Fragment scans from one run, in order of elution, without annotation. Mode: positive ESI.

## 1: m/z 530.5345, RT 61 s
90.9770,171  120.9833,86  122.9902,97  158.9603,552  189.0890,105  226.9508,1000  227.9492,154  245.1184,95  256.9554,82  266.9765,103  267.9725,97  283.1054,84  305.1690,86  325.0572,80  327.2211,88  329.1862,112  362.9261,307  407.3178,88  415.2449,84  417.1452,88  430.9077,139  434.8864,88  440.9714,112  445.1985,99  452.4762,105  457.1791,91  459.8470,105  461.1197,99  497.3369,93  502.5256,99  527.3987,116  528.5441,259

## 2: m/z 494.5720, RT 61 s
137.0953,141  158.9633,253  165.0173,139  167.0690,128  188.0618,101  226.9504,1000  229.2733,106  242.2838,307  243.2741,114  256.2636,125  265.9563,111  270.3106,160  272.3167,106  294.9371,114  342.2590,114  357.1606,130  362.8629,111  362.9218,310  372.8370,106  388.9717,106  412.9243,139  424.2604,106  430.9063,177  437.2387,117  452.4775,715  453.4875,318  453.7895,128  455.4828,117  463.2719,111  478.4823,106  487.8091,109  491.2917,174  492.2722,177  492.5533,158  492.7989,136

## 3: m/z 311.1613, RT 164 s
127.1123,61  137.0910,60  167.0797,63  168.9785,79  170.1136,67  176.0388,72  189.1091,76  190.1149,61  195.1422,71  196.1025,68  213.0509,81  218.9978,68  221.0910,72  223.0277,68  226.0458,70  233.1112,67  235.0936,65  240.0108,67  242.0377,67  244.0266,90  249.1584,79  252.0507,81  252.1960,176  253.1982,120  253.2275,82  257.1125,63  291.0950,65  293.1394,71  294.0864,70  295.1225,70  308.7879,76  309.1004,65  309.1303,147  309.1589,97  309.2569,119  311.1584,1000

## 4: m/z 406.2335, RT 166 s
130.0639,248  133.0846,232  152.0522,288  155.1007,273  163.0372,242  177.1152,248  180.0541,273  193.1326,379  199.1438,232  209.0306,1000  211.0302,374  219.1001,313  229.8017,258  243.1103,293  253.0981,227  256.1815,237  257.0998,237  259.1270,258  281.0938,268  294.0841,248  294.6988,252  301.0983,227  303.1186,232  306.0781,242  323.6711,237  328.1144,232  330.0146,252  332.2057,268  342.0796,283  351.1652,268  356.0905,232  358.1418,374  363.0459,227  371.1231,227  388.2365,252  403.1815,232

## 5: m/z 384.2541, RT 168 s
130.0820,543  147.0989,332  152.0718,359  153.0938,277  163.1058,261  165.0510,293  169.0510,326  170.1169,554  182.1153,418  186.0902,549  186.1104,288  195.0282,337  204.0523,321  214.1155,304  214.9939,310  215.1360,1000  219.0957,293  235.0569,266  247.1205,277  264.1620,370  281.1836,457  283.2234,299  298.1287,283  299.0848,288  299.1985,587  305.1310,304  309.1807,891  322.0939,288  327.1896,310  337.0880,304  337.1136,299  346.1074,266  365.0813,554  366.2350,717  367.2451,391  373.6647,283

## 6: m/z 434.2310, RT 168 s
133.0861,94  137.0421,78  152.0767,106  154.0614,76  168.0639,99  169.0199,101  174.0822,103  176.0995,83  179.1040,85  188.1169,108  199.1270,78  211.1263,115  234.0754,80  240.1310,90  248.1186,89  251.0879,99  259.1116,82  261.1300,78  264.0940,103  278.0555,90  280.1669,89  281.0804,78  295.1772,98  313.1696,78  324.1941,78  334.1565,80  349.2023,94  350.0024,78  352.1579,89  357.1531,80  368.1108,82  387.1497,80  416.2063,115  426.6797,83  432.2416,176  434.2256,1000

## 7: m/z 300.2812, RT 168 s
121.0650,139  140.1427,271  145.0159,56  149.0631,58  152.0791,64  171.1223,55  177.0557,62  180.0167,58  209.1483,84  220.1069,131  221.0703,57  225.0240,106  230.0642,58  235.1649,91  240.9877,84  252.2055,64  258.0740,62  260.1018,57  263.0830,69  263.7342,92  269.0876,71  271.1068,65  272.0744,61  279.1152,70  281.1172,57  282.1392,60  292.2745,56  298.2524,58  300.2771,1000

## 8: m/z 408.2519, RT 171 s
99.0459,98  110.0976,100  114.0552,224  189.8956,117  209.0905,371  222.1520,111  241.1493,213  242.1123,96  251.0843,106  254.0709,96  254.1027,108  263.0475,104  264.1606,111  275.2156,115  279.1621,106  279.2020,106  283.1333,108  288.1283,98  303.1536,102  309.1779,148  321.1556,126  324.1550,98  324.9905,135  327.0676,109  329.1803,113  332.0936,182  335.1144,104  343.1520,106  373.1614,113  390.2513,111  392.2167,132  392.2525,286  394.1561,115  394.2348,1000  405.2419,121  406.1859,147

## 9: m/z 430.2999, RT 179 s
105.0322,394  141.0882,246  142.0780,246  165.0918,261  169.0819,261  191.0780,246  203.0696,246  209.0897,1000  219.0654,241  219.1111,261  221.0830,256  221.1239,389  241.0778,310  241.1837,296  245.1500,261  255.0739,246  264.1617,271  265.1122,266  267.0713,276  273.0731,330  284.0846,261  297.0916,256  299.0910,241  337.2595,266  349.0557,315  361.0696,271  362.0716,251  372.3997,256  373.1145,271  383.0796,246  386.2022,246  395.1398,315  412.2767,483  413.1273,251  413.2925,251  428.1853,438

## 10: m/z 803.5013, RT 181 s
189.0900,58  263.1339,62  292.0671,55  301.1019,77  317.1150,61  364.1846,60  365.2509,72  367.1875,55  383.1183,54  392.2102,83  395.1458,62  412.1617,63  414.2128,55  433.2168,72  445.1622,62  446.2210,83  448.2395,68  451.2282,73  464.2420,99  465.1560,58  488.3015,121  493.2281,55  497.1659,54  499.2133,82  510.2755,98  551.7369,57  578.3550,164  579.3587,92  590.3878,121  634.3785,160  636.3812,54  722.2081,70  727.2123,57  775.2100,83  798.7993,60  803.4901,1000

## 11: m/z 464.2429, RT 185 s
119.0454,13  135.0828,12  138.0365,12  138.0935,13  157.1035,12  170.1216,27  192.1015,12  219.0963,15  239.0986,103  245.1234,12  248.1260,20  251.1351,24  252.1520,12  257.1305,11  264.1525,18  289.1399,15  290.1791,13  295.1248,37  297.1367,12  323.1309,13  359.1847,12  376.1931,14  400.0615,12  402.1581,11  409.7168,13  415.2059,17  431.6525,13  444.2188,16  445.2175,17  446.2288,37  448.1847,14  449.2217,14  461.2419,17  462.1780,15  462.2604,50  464.2376,1000

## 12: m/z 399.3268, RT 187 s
95.0483,20  122.0967,17  128.1092,20  138.0832,16  140.1042,22  170.1542,16  179.1820,19  193.0847,17  206.2017,17  207.1763,24  211.8732,16  221.1177,17  223.0159,21  224.2012,106  231.0996,16  243.0452,20  257.1216,21  265.1853,16  269.1671,19  283.1197,16  288.1213,16  308.2208,343  309.2254,69  312.0648,16  319.1006,23  322.1712,16  329.1331,18  334.0948,18  340.2476,840  341.2502,212  342.2593,55  349.1393,16  357.0516,16  397.2055,24  397.2454,19  399.3210,1000

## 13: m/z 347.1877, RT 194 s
115.0792,84  133.0849,96  141.0650,94  145.1012,82  153.1294,89  162.9731,114  165.0606,119  165.1256,164  173.1360,94  181.1244,82  183.0706,86  189.0868,114  191.1431,173  194.0737,93  201.0748,161  207.1006,264  219.0985,93  247.1368,96  256.0993,84  256.1248,96  259.0860,87  261.0756,131  261.1628,86  266.1038,100  273.2516,87  279.0817,93  293.2935,91  310.0681,91  329.1574,91  330.1721,84  331.1933,86  332.2028,133  344.8838,93  345.1339,157  345.1672,154  347.1838,1000

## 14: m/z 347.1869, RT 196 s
147.1139,63  150.0591,97  165.0548,84  175.0689,61  183.0699,99  189.0868,146  203.1385,63  207.0977,203  207.1350,61  208.1052,94  209.0819,68  211.0941,60  211.1299,94  215.1017,64  226.0675,63  229.1150,66  239.1244,65  241.1325,72  243.1328,77  253.1126,102  254.1159,80  261.0852,117  262.1511,89  265.1018,81  267.0984,80  269.1296,191  270.1367,118  273.1302,106  279.0851,63  301.1454,67  303.1537,67  310.2086,99  328.1573,86  332.2024,82  338.7318,63  347.1836,1000

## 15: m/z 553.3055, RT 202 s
122.0917,75  156.0913,83  181.0964,82  207.0628,77  228.1333,74  235.1315,82  248.1281,179  251.1573,110  253.0565,75  269.0887,80  275.9687,86  283.1364,86  286.2224,74  318.0810,146  324.1977,80  328.1620,126  341.2078,85  353.2083,88  375.1244,75  381.1736,80  387.3182,82  388.2117,128  405.2650,93  406.2227,112  422.1527,77  425.3406,85  513.2785,98  519.5471,80  530.2489,94  537.3441,90  550.4064,234  551.2288,101  551.2809,110  551.3288,93  551.3810,101  553.2974,1000

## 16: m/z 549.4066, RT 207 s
125.0922,156  131.0835,190  141.0247,171  171.0029,208  250.1211,175  251.2177,160  255.1064,156  275.1102,197  293.2184,152  294.2178,152  306.1239,152  318.1775,223  318.2343,152  318.8808,223  324.2636,591  328.1616,747  333.1320,186  335.1512,212  336.3022,178  340.1963,334  351.2330,156  365.1468,171  366.1721,167  380.2897,353  384.1891,223  412.2270,182  436.1180,171  438.0861,156  449.3298,175  459.2263,190  475.1903,190  489.2940,223  535.3217,186  538.6654,160  547.2798,219  549.4020,1000

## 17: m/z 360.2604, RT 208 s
99.8816,85  105.0379,170  109.1012,83  117.0668,80  122.0610,155  152.1058,90  155.0909,78  165.1842,78  167.1314,99  177.1736,93  187.1084,85  190.1645,85  201.0854,78  207.1735,86  213.1005,82  227.0855,95  232.8592,82  236.1961,117  263.1830,85  264.2316,961  264.2884,78  265.2313,261  266.2390,140  268.1397,78  283.1734,80  284.1507,85  291.0681,85  296.2584,220  297.2635,99  326.8624,88  328.0942,82  328.2288,1000  329.2319,237  343.1556,99  346.1189,80  357.1545,93

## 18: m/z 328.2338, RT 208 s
99.0816,66  128.0656,69  134.0508,77  176.0416,74  177.0835,69  184.0636,67  201.0867,61  209.0869,79  216.0948,64  221.1149,71  222.0896,76  223.0963,82  229.9980,70  230.0903,67  231.0829,69  231.1078,76  238.1063,106  239.1064,77  244.0890,71  244.1102,69  245.0757,62  252.1173,62  253.1137,62  255.0839,65  265.2270,64  268.1194,1000  269.0041,64  269.1210,133  273.1854,64  283.1098,72  287.0424,61  289.1325,76  292.1999,69  293.2010,62  306.1271,64  320.1240,61

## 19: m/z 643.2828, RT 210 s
99.0796,51  203.0217,48  207.1001,47  287.1762,53  333.1961,58  368.1530,57  472.2224,55  474.1706,50  497.2098,52  519.2615,72  520.2171,82  521.2363,66  533.2153,85  537.2418,61  539.2501,53  541.6527,56  549.2459,58  555.2465,61  558.6022,55  564.2375,61  565.2421,90  566.2095,70  567.2529,55  581.2347,51  582.2352,75  583.2598,80  584.2535,74  594.2383,49  625.2682,109  627.2578,73  627.3752,63  640.2466,61  640.3501,61  640.4085,77  641.2587,120  643.2760,1000

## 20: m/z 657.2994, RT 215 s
447.2060,18  491.2484,19  499.2339,26  500.2423,20  521.2505,29  522.2245,21  535.2373,19  537.2394,21  537.2878,20  539.2316,23  549.2456,21  551.2001,19  551.2617,22  552.2423,18  552.2822,17  556.2664,34  563.2234,17  567.2562,18  572.2552,30  577.2341,21  579.2067,20  580.2627,23  581.2330,27  582.2626,19  595.2545,346  596.2593,125  597.2631,63  598.2684,17  600.2556,17  607.2495,18  608.2474,22  625.2286,25  639.2424,21  641.2485,17  655.2369,58  657.2927,1000

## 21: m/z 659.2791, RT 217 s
298.1795,47  347.1798,49  371.0576,45  500.2380,63  511.2253,42  528.2712,77  529.2811,45  535.2195,51  537.2509,38  540.2441,36  553.2224,43  555.2698,58  557.2676,41  566.2444,51  572.2639,85  579.1755,45  581.2380,65  582.2552,39  583.2526,55  584.2679,57  595.2487,173  596.2549,81  597.2648,39  599.2446,121  600.2618,70  601.2565,38  638.2251,43  639.2237,47  641.2578,38  642.2161,42  643.2441,36  645.3610,39  656.2349,39  657.2335,103  657.2905,250  659.2703,1000

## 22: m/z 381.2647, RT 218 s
109.0310,50  148.0687,58  153.0529,58  157.1051,50  175.0423,52  211.1324,55  229.1086,46  235.1458,52  241.0792,52  248.1200,46  251.1514,55  255.1254,48  261.0725,45  261.9995,42  262.1477,47  291.0887,45  303.1606,44  304.1942,47  310.1800,51  311.0780,49  320.2326,44  327.1038,62  338.2955,48  339.2039,41  341.9439,48  343.2372,51  347.2095,49  351.2142,42  358.2576,55  358.9699,44  361.0583,42  363.0806,60  372.6542,41  379.1842,163  379.2478,72  381.2625,1000

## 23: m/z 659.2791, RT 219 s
174.0562,287  277.1400,476  331.1829,248  333.2042,307  348.1883,291  431.2105,374  436.2798,295  439.2133,236  454.2597,323  485.2242,236  500.2367,480  510.2745,287  526.2194,366  527.2731,323  528.2606,417  533.1978,283  537.2448,228  547.2238,260  555.2484,236  555.2634,346  558.2830,224  565.2213,256  572.2598,649  573.2826,709  581.2297,354  583.2543,279  584.2626,311  599.2488,429  600.2576,236  615.2845,272  626.2312,260  639.2647,291  641.2618,535  656.2423,240  657.2515,1000  657.4198,346

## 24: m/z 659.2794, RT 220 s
277.1392,27  333.1970,26  338.2094,25  485.2187,52  486.2201,36  492.2531,20  500.2379,47  508.2132,18  511.2392,23  526.2219,53  527.2217,34  527.2683,28  528.2716,27  537.2476,23  538.2486,28  541.2350,25  543.2258,26  550.2261,27  551.2189,26  555.2565,64  565.2449,20  571.2628,29  572.2625,89  573.2670,28  581.2357,37  582.2363,20  583.2479,22  584.2610,49  585.2646,28  599.2438,66  600.2543,52  601.2609,25  641.2520,28  657.2717,65  657.3448,20  659.2709,1000

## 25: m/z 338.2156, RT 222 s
138.1370,97  149.1312,93  151.0819,90  162.1136,99  171.1016,104  191.1372,88  193.1954,97  196.0943,151  211.1033,90  212.1253,109  218.1064,99  224.0983,101  236.0743,102  247.1144,99  259.1111,167  259.7682,88  268.1185,1000  269.1248,102  276.1160,190  277.0476,92  277.1332,97  277.1802,86  282.1398,108  290.1129,382  307.1969,90  311.1443,95  313.1044,127  323.2632,86  327.1433,115  334.1985,108  335.1725,118  335.2151,194  336.2211,192  338.2131,828

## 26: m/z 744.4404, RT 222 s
121.0997,814  177.0941,695  231.1100,881  241.1469,932  285.1225,746  316.2274,763  319.1326,847  320.0579,847  331.1641,881  359.1393,746  359.2130,898  391.2136,729  406.0749,814  420.2049,695  434.2779,780  437.1880,712  457.2061,814  461.2409,746  469.2557,1000  477.1874,746  487.2306,695  507.2901,729  529.1909,898  531.2623,780  539.2836,864  577.2081,814  630.6746,797  634.2333,712  667.3602,763  668.3117,831  698.2607,763  705.2466,729  712.2407,746  730.7804,729  741.4451,847  741.8028,847

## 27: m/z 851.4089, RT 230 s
132.9858,41  133.0593,44  139.1094,42  158.9563,45  180.1021,56  185.1260,42  217.1285,57  268.8666,42  296.1559,51  314.1247,51  316.2094,45  379.1864,43  400.1445,57  423.0816,46  437.1915,1000  438.1937,421  439.1187,43  439.2037,114  440.2998,42  472.7064,40  515.6752,40  518.2455,42  521.1742,40  528.1927,43  532.2394,40  537.1343,60  612.1390,39  624.2925,41  654.1960,41  668.8463,46  698.1812,50  730.2418,39  757.2100,67  771.3074,40  781.5170,39  849.4896,41

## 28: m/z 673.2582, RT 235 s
293.0713,60  354.1104,62  384.1286,51  418.2366,52  464.1734,55  466.0964,54  511.2110,59  512.2645,53  513.2293,90  541.2122,80  541.7360,52  542.2552,76  565.2212,54  568.2370,53  572.2473,79  579.2155,54  584.0757,78  586.2442,214  587.2375,57  595.2154,61  595.5797,54  600.2415,52  602.2134,53  607.2300,52  627.2334,67  627.3053,52  628.7517,55  632.1849,54  653.2313,70  654.2576,56  655.2318,56  667.7664,52  669.2560,55  670.7475,55  671.2545,169  673.2506,1000

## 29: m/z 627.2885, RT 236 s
139.1167,34  178.0066,33  210.0753,34  233.1389,30  245.1475,30  277.1375,31  279.9109,32  281.0709,32  287.1530,43  322.2517,38  347.1863,34  356.0723,33  357.2124,33  391.2600,32  433.1842,31  467.1805,30  472.9671,32  492.2015,38  493.0961,36  507.2393,35  508.2467,31  513.1620,37  549.2159,38  566.9788,31  567.2148,46  567.2552,166  593.9205,36  595.4736,32  612.3915,42  613.2192,34  619.7471,32  624.2840,44  624.4142,40  624.8212,30  625.2892,37  627.2812,1000

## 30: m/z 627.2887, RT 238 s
221.1328,19  227.9473,19  251.1167,23  259.0249,22  262.1510,19  351.7888,21  357.1998,19  358.2388,21  368.2451,23  375.2058,21  376.1818,23  431.5039,24  437.1866,22  446.2257,25  466.2354,21  467.7915,19  493.1402,20  495.2294,30  507.2438,35  508.2478,24  524.2423,19  536.6115,21  540.2353,21  567.2542,105  568.2656,37  597.2691,23  599.2239,23  601.2963,19  604.1352,20  608.7718,19  609.2649,38  610.2439,19  613.9438,25  625.2130,24  625.2600,50  627.2806,1000

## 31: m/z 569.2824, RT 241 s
153.0870,355  163.0752,435  207.1743,333  254.0832,369  258.1192,391  280.0635,427  290.3109,340  317.1904,362  331.1869,377  362.9205,340  410.2603,398  427.1646,348  428.1936,391  428.9353,442  455.1440,348  456.2529,391  465.1726,355  466.0960,420  468.2555,348  481.1689,355  493.8687,348  498.0795,333  498.2616,377  500.4498,398  509.2512,1000  510.2638,753  511.2150,391  521.2706,348  540.2634,442  541.2735,442  549.2416,435  551.2561,333  557.7316,398  561.0314,384  563.2398,340  567.2542,775

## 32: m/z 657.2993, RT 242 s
133.0985,354  143.0788,392  151.0576,377  183.1171,431  255.0172,392  269.1281,384  271.0776,384  337.1541,361  345.7746,492  366.0559,377  405.0090,384  436.2089,384  449.1902,346  473.2092,415  474.2012,369  476.1361,346  485.2297,461  509.2483,623  516.1688,377  519.2095,461  521.2092,477  535.1838,431  551.7231,361  571.2244,562  575.2536,392  579.2233,446  580.2249,538  584.2445,485  594.2155,408  602.2578,369  625.2238,531  639.2596,538  654.2766,346  655.2004,838  655.2707,1000  655.7811,384

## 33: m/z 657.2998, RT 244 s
145.0639,372  202.1067,372  233.1629,372  249.0799,365  281.1740,453  312.1035,365  373.1995,475  434.1779,365  458.1726,409  468.2688,423  474.2051,372  507.2407,402  514.1581,365  525.2314,387  528.2503,365  534.2314,416  536.2305,460  549.2505,489  550.1857,365  550.2209,475  555.2553,416  565.2423,810  566.2529,1000  568.2054,555  576.8112,372  579.2377,511  582.1965,460  584.2596,708  585.2694,854  586.2615,416  593.2391,701  608.2241,730  639.1397,394  639.2715,475  646.2186,394  655.2206,497

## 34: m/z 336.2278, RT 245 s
119.0801,722  140.9134,705  146.1037,754  160.1228,689  161.1318,771  171.1119,590  172.1157,934  177.1072,672  201.1486,705  211.0569,623  211.0800,1000  214.0893,623  215.1389,623  224.1019,885  227.1063,754  242.1554,607  245.0879,984  247.1643,607  249.2023,902  255.1631,639  260.8889,590  263.1698,722  268.1220,771  268.8830,754  273.1819,738  279.1128,738  284.1251,705  291.1425,771  291.2003,607  293.1666,639  299.2018,689  307.1723,934  315.1274,738  317.2077,639  325.2126,639  334.3893,754

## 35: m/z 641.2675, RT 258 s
174.0378,29  274.0547,28  301.2507,27  359.2204,29  474.2054,24  492.2121,22  506.2293,32  525.2491,24  531.1974,39  535.2320,43  536.2375,32  537.2156,29  547.1859,36  548.2067,23  549.2033,30  551.2314,26  552.2347,27  554.2438,24  561.1834,23  563.2215,106  564.2244,53  565.2343,29  567.2114,28  568.2530,26  579.2242,181  580.2272,74  581.2347,79  582.2468,24  591.2263,36  592.2231,37  593.2228,24  623.2452,98  624.2471,31  626.2294,28  628.8323,24  641.2589,1000

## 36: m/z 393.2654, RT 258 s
159.0770,78  171.9854,109  177.0942,99  186.0130,76  197.2053,82  223.0250,78  235.1347,88  257.1161,74  264.1591,101  269.0956,130  274.2162,99  289.1665,112  299.0784,74  299.2069,65  305.1599,78  309.1188,116  309.1888,91  312.8708,95  317.1414,91  331.1694,86  341.1089,130  343.2922,99  345.0830,84  345.1718,95  351.1731,118  351.1992,88  357.1923,80  361.0582,95  363.1602,103  391.2046,166  391.2401,133  393.2621,1000

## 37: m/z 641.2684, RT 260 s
304.2496,40  389.1656,28  419.6790,29  482.2268,38  491.2122,69  494.1867,41  520.1963,32  521.2082,31  534.2263,56  535.2261,50  545.1698,39  549.2023,30  551.2346,47  563.2252,147  564.2326,101  565.2393,42  578.2120,48  579.2236,143  580.2265,106  581.2314,79  591.2201,41  591.2632,45  592.2188,34  602.2139,29  605.2410,31  608.2187,45  609.2260,57  621.2638,29  623.2487,188  624.2559,106  625.2458,63  626.2299,29  638.2349,36  639.2412,47  639.2826,74  641.2589,1000

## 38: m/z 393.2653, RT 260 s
153.0504,63  161.0915,68  178.0171,64  191.0713,74  193.0816,76  206.0561,86  233.1145,71  234.1488,58  236.1356,69  257.0554,69  259.1369,79  259.2426,74  260.0668,90  269.9843,63  272.1305,74  272.2192,79  285.1059,72  289.1461,79  289.2171,79  291.1530,80  292.1591,82  300.1945,71  305.1841,69  309.0732,58  317.2052,58  320.0900,85  333.2043,61  334.0877,74  343.6647,68  345.1704,112  356.9176,74  384.0002,110  384.6986,61  390.2343,61  391.2164,97  393.2597,1000

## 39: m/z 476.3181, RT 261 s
112.0357,71  130.0917,62  147.0002,71  166.0859,62  166.1192,67  178.1260,73  195.1555,78  225.7499,74  235.1549,84  235.7993,117  251.1734,138  263.2088,153  273.1625,67  275.1926,65  293.0580,64  313.2018,71  341.1641,70  359.2150,65  371.1534,64  376.2192,65  388.3965,64  391.2465,117  398.1452,67  399.2090,123  401.1543,74  416.0907,70  425.5053,73  438.9753,64  440.2004,71  441.2700,65  447.0627,73  450.1932,65  467.6537,71  473.1979,99  474.3617,67  476.3117,1000

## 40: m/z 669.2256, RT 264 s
121.1000,69  199.1555,63  339.0979,67  359.1287,68  489.1621,63  507.2104,66  511.2268,64  516.8571,62  519.2031,102  522.1510,69  523.1975,142  526.2277,128  530.1905,104  532.1781,117  533.1773,117  537.2050,167  538.1743,80  538.2104,88  549.2029,94  553.2040,75  554.2138,98  560.2415,60  564.1931,81  565.2072,189  582.2111,62  583.2240,64  591.2441,62  594.1829,67  604.2704,94  609.1921,75  631.2609,64  634.2497,63  659.6868,69  665.4349,71  666.8475,85  669.2209,1000

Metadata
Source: Cyanobacteria
Mass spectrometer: maXis
Preparation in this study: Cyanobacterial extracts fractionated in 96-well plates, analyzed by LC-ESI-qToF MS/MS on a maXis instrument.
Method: LC-ESI-qToF MS/MS, maXis
Project: Cyanobacteria
Repository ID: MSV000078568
